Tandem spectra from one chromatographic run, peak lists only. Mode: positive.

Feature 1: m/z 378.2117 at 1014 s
101.1290 23
111.1215 12
113.0982 22
115.1203 57
123.0977 25
131.1737 6
133.1337 7
141.1764 18
141.9072 7
151.1063 7
155.1338 11
157.0785 42
167.1359 6
171.1554 6
193.2095 7
197.1602 5
213.1758 9
227.2596 6
231.1409 13
248.1254 30
257.2624 11
262.2435 5
271.1935 7
278.2245 9
303.2922 6
304.2610 5
316.1049 7
318.2498 21
319.3498 6
334.3908 9
336.3773 5
341.3756 7
343.3259 12
359.6763 20
360.3667 100
361.2478 70

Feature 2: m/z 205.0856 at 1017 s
123.0238 2
145.1848 5
147.1400 10
149.0654 100
159.1216 13
161.0485 7
162.0970 3
163.1841 22
177.1570 21
187.1077 43

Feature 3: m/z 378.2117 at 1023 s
95.0952 26
97.0549 35
99.1136 62
101.1395 39
107.0809 10
111.1245 32
113.1089 36
115.0280 77
124.1407 11
139.1626 10
141.0544 33
142.1381 25
151.1364 16
155.1479 24
157.1538 43
159.1577 13
171.2081 20
195.1988 22
204.2159 9
222.2479 9
227.1891 9
231.0644 9
248.1799 36
262.2193 9
278.1698 10
279.1785 10
290.3073 10
311.1907 13
315.1691 10
318.3126 26
332.2591 16
342.3365 25
343.2485 15
359.2224 31
360.3178 100
361.2094 69

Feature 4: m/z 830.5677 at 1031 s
184.0465 100
477.3947 2
575.3591 3
743.5997 22
769.6648 6
770.6425 11
771.6506 3

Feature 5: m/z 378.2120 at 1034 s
93.1083 10
95.0539 20
97.0183 42
99.0768 86
101.1182 42
109.0449 22
111.1090 55
115.0654 47
123.0544 42
131.0639 11
137.1621 14
141.0564 73
142.1151 17
155.1873 12
157.1078 48
192.1642 12
196.0559 10
219.2411 9
224.2115 11
231.1738 21
248.2032 69
277.1734 10
278.2973 12
280.0604 10
287.0432 9
290.2457 12
311.3618 10
315.3515 12
318.2214 19
322.1914 10
331.2631 11
342.3314 16
350.2538 9
359.3469 38
360.3116 100
361.3001 78

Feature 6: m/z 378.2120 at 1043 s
93.1226 10
97.1218 41
99.1317 52
101.1239 17
105.1129 6
109.1459 17
113.1548 44
115.1173 55
121.1624 6
123.1049 23
124.1120 11
129.0996 7
131.1136 6
137.1241 12
141.1334 29
142.1636 24
157.1573 47
159.1729 10
171.0845 8
173.2185 10
197.2210 7
203.1209 9
205.1874 7
213.1894 6
227.2766 7
248.2290 49
280.1667 6
295.3114 9
301.2555 7
302.2571 7
318.2546 24
319.3759 22
320.3196 14
343.3229 18
360.3300 95
361.2324 100

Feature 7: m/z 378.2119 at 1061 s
81.0967 7
95.0986 23
99.0435 54
101.0788 21
113.0801 53
113.9913 13
115.1426 53
124.9019 16
137.1743 11
139.1322 7
141.1631 38
149.1613 8
152.0368 9
153.0729 10
155.0634 19
157.0742 35
163.0864 7
165.1414 10
171.1541 9
179.2023 10
230.9024 23
248.1297 54
287.1684 8
293.2281 9
295.1837 10
301.1173 12
318.2607 24
319.3718 18
320.1129 13
332.3842 7
333.2574 9
342.3457 20
343.2263 26
359.3529 33
360.2820 100
361.1822 63

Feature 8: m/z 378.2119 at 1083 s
97.1301 35
99.0330 51
101.0736 20
109.1320 21
113.1228 33
115.1278 39
123.0675 26
137.0628 8
139.0410 13
141.1510 24
151.1465 8
152.1048 7
153.1662 9
155.1367 10
157.1240 33
159.1634 6
177.9828 6
181.0145 6
184.1987 5
231.1555 12
248.2851 28
264.1814 8
278.1356 6
285.1898 8
292.1568 8
304.1618 9
314.8492 7
318.2115 12
320.2639 14
325.0710 5
336.3356 7
342.7601 24
359.3636 30
360.2766 100
361.2175 42
363.2542 9

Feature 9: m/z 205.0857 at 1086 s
111.1496 3
121.1345 3
123.1577 3
147.1431 3
149.0613 100
159.1685 8
163.1823 14
164.0052 3
177.1985 13
187.1726 30

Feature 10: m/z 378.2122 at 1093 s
95.1255 14
99.0422 42
101.1242 34
111.1338 23
113.0278 28
115.1257 32
117.1299 8
125.1348 8
137.1745 8
139.0881 11
141.1294 34
147.1927 7
150.1907 7
157.1265 33
159.1105 8
179.2254 8
191.2287 8
204.2152 9
247.2422 7
248.1583 32
261.3274 7
262.1125 7
271.1419 7
300.9845 8
304.2632 11
315.2356 9
318.2914 24
320.3507 11
322.0477 11
334.1216 12
342.3311 17
343.2209 17
359.7215 59
360.3382 100
361.2560 58
363.3214 7

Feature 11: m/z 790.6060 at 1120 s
92.9458 3
93.0690 3
98.9788 3
122.0132 4
150.9763 3
184.0737 100
194.1369 3
204.9122 3
336.2957 3
343.0506 2
546.5934 3
552.7540 3
581.5115 2
605.5493 6
649.5209 15
733.5464 3

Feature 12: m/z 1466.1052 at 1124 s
732.6503 73
733.6503 100
734.6530 39
746.6760 10
747.6870 14
748.6355 6
915.7229 3
916.7789 6
917.8472 3
1406.0952 3
1407.2295 4

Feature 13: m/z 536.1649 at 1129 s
147.0661 10
149.0453 57
167.0558 9
221.0850 14
223.0643 12
225.0436 5
239.0956 6
281.0518 100
299.0625 89
326.9666 12
341.0187 16
344.9775 22
355.0710 3
359.0295 14
415.0378 59
503.1092 3

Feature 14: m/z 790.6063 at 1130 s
605.6797 11
649.6071 26
732.6281 100
747.5472 2

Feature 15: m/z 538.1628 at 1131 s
147.0659 16
149.0451 96
150.0439 10
151.0417 26
167.0555 17
169.0519 5
221.0848 16
222.0855 6
223.0652 16
224.0633 5
225.0585 9
239.0955 5
241.0926 4
281.0515 92
282.0520 54
283.0488 100
299.0622 82
300.0626 43
301.0595 89
326.9656 7
327.9676 6
328.9640 15
341.0182 10
342.0186 6
343.0161 19
344.9770 14
345.9770 11
346.9746 30
357.0680 4
359.0289 8
360.0291 7
361.0267 17
415.0369 16
416.0377 21
417.0355 92
505.1062 6

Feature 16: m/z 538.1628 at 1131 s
281.0897 10
282.0768 5
283.0589 12
299.0070 4
301.0584 4
504.1688 6
505.1599 49
520.2333 16
521.1657 100

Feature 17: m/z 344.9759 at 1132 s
88.0007 4
106.0689 24
145.1161 11
149.1550 18
154.1830 21
193.2351 15
197.2415 14
223.0753 11
233.0947 13
241.2763 14
242.1684 19
249.2159 20
257.2555 19
263.1728 15
287.2847 27
299.3652 23
302.9751 18
310.1611 28
317.1307 27
326.2813 33
327.3022 100
328.2245 21

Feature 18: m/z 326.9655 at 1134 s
125.1227 3
126.1339 6
135.0504 9
137.0815 9
139.1786 5
156.1924 7
169.1008 13
181.1833 20
196.9164 3
197.8462 8
199.0623 7
204.0964 4
211.1313 3
217.2753 3
221.1121 10
226.1166 10
239.1008 10
241.2786 3
251.0153 42
252.2693 8
253.2764 11
263.3172 9
267.0771 4
277.2149 5
284.2222 5
285.0999 6
287.1370 5
291.3426 32
295.0873 13
297.1357 5
308.3150 56
309.2147 100
318.8630 12

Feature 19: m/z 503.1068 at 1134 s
147.0659 17
149.0451 100
167.0556 17
221.0847 23
225.0433 2
239.0954 9
281.0515 78
299.0623 70
326.9664 23
341.0182 20
344.9771 44
359.0291 19
399.0064 2
415.0374 48

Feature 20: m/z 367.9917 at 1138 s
83.1157 13
123.0503 10
171.1244 11
180.2099 8
192.8886 24
200.0654 11
207.2309 14
208.1969 10
224.2461 16
227.2117 13
237.2469 20
238.2760 9
247.1892 11
249.2909 22
251.2416 9
254.2628 12
255.1122 14
266.2481 8
267.2588 28
279.2528 25
283.2341 15
285.2391 8
294.1369 19
305.3041 42
307.1667 39
309.3055 30
310.1662 15
313.2711 11
321.3704 14
322.3643 30
323.2396 23
324.1315 15
327.2251 7
332.3256 15
345.0873 11
350.3760 100

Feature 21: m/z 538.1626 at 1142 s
147.0661 18
149.0450 94
150.0439 10
151.0417 27
167.0556 14
169.0516 4
221.0848 16
222.0843 4
223.0654 13
224.0637 4
225.0575 7
239.0956 5
241.0908 4
281.0513 84
282.0518 42
283.0485 99
299.0622 74
300.0620 33
301.0592 94
326.9663 4
327.9673 4
328.9633 14
341.0191 9
342.0182 6
343.0158 21
344.9760 12
345.9766 9
346.9742 30
357.0686 4
359.0285 4
360.0277 9
361.0266 16
415.0373 13
416.0371 16
417.0353 100
505.1057 6

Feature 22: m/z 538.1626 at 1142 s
281.0735 9
282.0787 5
283.0726 12
298.9767 3
299.9875 2
301.0204 4
504.2316 4
505.1316 48
520.5454 8
521.1846 100

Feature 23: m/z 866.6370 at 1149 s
267.1111 3
281.1768 3
342.2570 3
355.1522 29
356.1523 17
357.1134 19
371.3282 6
372.4411 4
429.2122 7
430.2822 4
445.1644 4
446.2603 8
503.2570 8
504.3894 6
505.2745 12
521.2623 4
524.6791 3
526.5797 4
560.3705 12
579.3346 3
582.3427 11
681.7235 42
734.9415 12
735.7641 14
754.9103 4
781.0892 3
781.8265 27
806.7542 6
808.6860 100
815.2748 3
816.7552 7
817.4247 39
830.5836 6
831.4687 13
834.6949 5
848.8306 3

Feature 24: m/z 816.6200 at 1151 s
476.3647 2
629.7405 11
630.6785 17
631.6812 100
675.6257 20
756.6947 2
758.6846 20
799.7424 2

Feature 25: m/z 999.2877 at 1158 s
267.0608 7
269.2275 10
281.1475 13
283.0446 11
298.8784 8
325.0673 7
341.1057 21
343.0544 9
355.1055 31
356.1341 19
357.1264 20
359.1293 6
359.9609 6
361.1567 7
371.1801 17
373.2886 7
415.2753 7
429.0986 23
430.1999 20
431.1341 22
445.2311 6
446.2148 14
502.1547 6
503.1575 26
504.2751 33
505.1043 40
651.8228 5
762.4974 5
780.6622 7
818.7427 5
872.7122 5
929.7777 5
949.4763 6
964.2065 6
965.1484 100
983.0421 16

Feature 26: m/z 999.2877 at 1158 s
248.8443 7
268.0811 9
269.8160 10
280.9844 46
282.1410 12
300.1395 15
326.0890 9
341.0419 46
342.1234 18
355.1346 79
356.1671 26
371.1544 29
372.1222 13
429.1553 93
430.1651 61
445.0780 19
446.1299 23
503.1871 61
504.1473 100
519.2235 10
520.1689 9
553.2682 10
577.5624 8
647.4941 7
683.3761 12
725.1431 7
726.0931 8
743.4697 12
864.3651 7
878.7402 13
896.5995 9
938.9453 7
962.5859 16
963.8557 76
964.4670 89
981.4969 16

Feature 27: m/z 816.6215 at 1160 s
510.8934 2
629.6967 8
630.6702 11
631.6601 74
675.5815 29
676.3958 5
757.6907 4
758.6505 100
759.4180 3
780.5987 2

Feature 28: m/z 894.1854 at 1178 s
669.0275 2
683.0975 5
708.7415 6
757.1951 14
771.2081 7
787.2546 4
808.7192 5
834.6564 8
845.1538 37
859.2032 100
861.1680 14
875.9084 5
877.2028 40

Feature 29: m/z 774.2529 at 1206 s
184.0553 100
185.0815 17
186.0564 2
281.1217 3
297.1024 3
355.0373 8
371.1017 12
385.2726 2
390.2872 10
429.0913 5
445.1368 15
519.2615 2
649.6173 33
650.6129 15
756.7186 2

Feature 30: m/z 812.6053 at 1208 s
184.0669 100
185.0580 17
812.6088 4

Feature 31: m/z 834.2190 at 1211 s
125.0000 2
146.9819 49
184.0736 76
207.9993 4
492.2611 2
627.5310 4
628.5387 22
649.5158 15
650.5208 100
651.5253 7
747.4866 3
773.5141 3
774.5134 37
775.5245 3

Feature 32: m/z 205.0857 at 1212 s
121.1566 2
131.1481 3
144.1259 2
145.1720 4
146.0584 2
147.1373 4
149.0364 100
161.1335 6
163.0480 10
163.9048 2
177.2063 20
182.0960 3
187.1792 17

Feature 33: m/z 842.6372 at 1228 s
137.1329 7
146.9819 100
147.9856 6
155.1986 5
184.0737 8
194.8528 6
208.0975 5
235.0247 5
251.1343 5
256.9209 5
275.0829 5
294.2484 5
339.2953 5
344.2851 5
367.1937 6
419.2613 5
424.0755 5
478.3299 20
504.3459 25
506.3592 15
528.3463 20
550.3251 10
552.5084 48
567.3864 5
573.4880 17
574.4874 70
593.9031 5
643.1488 6
657.5805 38
697.4667 7
698.4818 58
710.2941 5
712.4180 5
723.4849 7
757.5543 39
782.5456 6

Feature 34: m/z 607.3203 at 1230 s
147.1173 3
148.1207 2
223.0523 22
224.0555 12
225.0692 4
226.0704 2
241.0629 11
242.0660 7
279.1149 100
280.1182 96
281.1204 15
297.1255 19
298.1287 17
299.1317 3
305.0335 2
335.1774 8
336.1810 13
337.1827 2
343.0862 11
344.0902 12
353.1883 4
354.1913 6
361.0970 8
362.1009 7
399.1496 4
400.1525 6
417.1591 3
418.1639 6
437.1251 2
438.1327 5
493.1899 4
494.1946 16
495.1980 5
550.2578 11
551.2620 4
607.3227 74

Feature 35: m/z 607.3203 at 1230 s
159.1638 8
160.0965 4
223.0655 28
224.0713 14
225.1038 6
241.0717 34
242.0883 20
243.1491 3
271.1392 4
272.2299 5
279.1163 100
280.1059 90
281.0983 11
297.1186 29
298.1055 28
299.1059 4
335.1903 25
336.1769 36
337.1985 6
343.1183 17
344.1043 15
353.1714 11
354.1994 17
361.1030 3
399.1783 10
400.1342 14
430.2669 4
437.1321 8
438.1483 14
486.3518 3
493.2445 23
494.2324 69
495.1770 14
549.2502 12
550.2833 81
551.2748 20

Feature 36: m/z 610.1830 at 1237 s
147.0659 3
149.0452 15
167.0558 3
221.0848 29
225.0434 2
239.0954 11
266.9995 8
281.0517 18
285.0101 25
299.0623 16
326.9665 2
344.9774 4
355.0707 100
400.9855 15
415.0375 11
418.9960 5
489.0563 2

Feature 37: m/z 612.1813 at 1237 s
147.0657 4
149.0451 26
150.0439 3
151.0416 5
167.0556 4
221.0847 39
222.0852 13
223.0811 15
239.0954 16
240.0961 4
241.0921 5
266.9995 9
267.9991 4
268.9966 6
281.0515 19
282.0518 9
283.0487 13
285.0100 29
286.0103 13
287.0070 19
299.0622 18
300.0623 10
301.0594 13
344.9770 4
346.9746 4
355.0707 78
356.0712 60
357.0682 100
400.9846 8
401.9856 10
402.9831 18
415.0376 5
416.0375 6
417.0359 13
420.9934 7
491.0551 4

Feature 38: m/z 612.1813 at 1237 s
221.1161 7
222.1228 4
223.1583 2
267.0196 2
281.1065 6
282.1268 4
283.0802 3
355.1829 100
356.1310 96
357.0480 100
357.6710 2
371.1198 5
372.1478 5
373.1100 5
578.2440 5
579.1700 9
594.1093 4
595.1608 3

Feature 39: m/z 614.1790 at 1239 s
221.1082 4
222.1379 3
223.1330 4
269.0323 2
281.1248 2
282.1032 2
283.1252 5
284.1219 3
355.1743 27
356.1654 47
357.1309 100
358.1041 71
359.1109 47
372.1953 2
373.2435 6
374.2757 4
375.1246 3
580.1624 6
581.2202 8
596.2568 5
597.3030 3

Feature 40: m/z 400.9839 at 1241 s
173.0391 2
199.2309 2
239.1798 4
293.2854 17
294.3077 16
295.3409 15
296.2556 14
297.3506 2
299.2215 8
300.2345 19
311.3461 10
313.3443 4
321.2493 100
322.2545 76
323.2187 15
339.3699 6
340.2901 5
341.2717 3
342.2232 5
344.2834 2
356.2570 2
365.3254 7
381.1650 2
383.3781 8
385.9699 36
392.9860 2

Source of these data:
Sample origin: Homo sapiens
Instrument: LTQ Orbitrap Velos
Material: hepatocarcinoma cell line cells
Time: 0 h
Method: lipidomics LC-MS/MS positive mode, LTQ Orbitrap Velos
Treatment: Ebola virus infection
Extract: chloroform/methanol lipid phase (MPLEx)
Data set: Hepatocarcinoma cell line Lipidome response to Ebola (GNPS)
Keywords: omics, lipidomics, Ebola
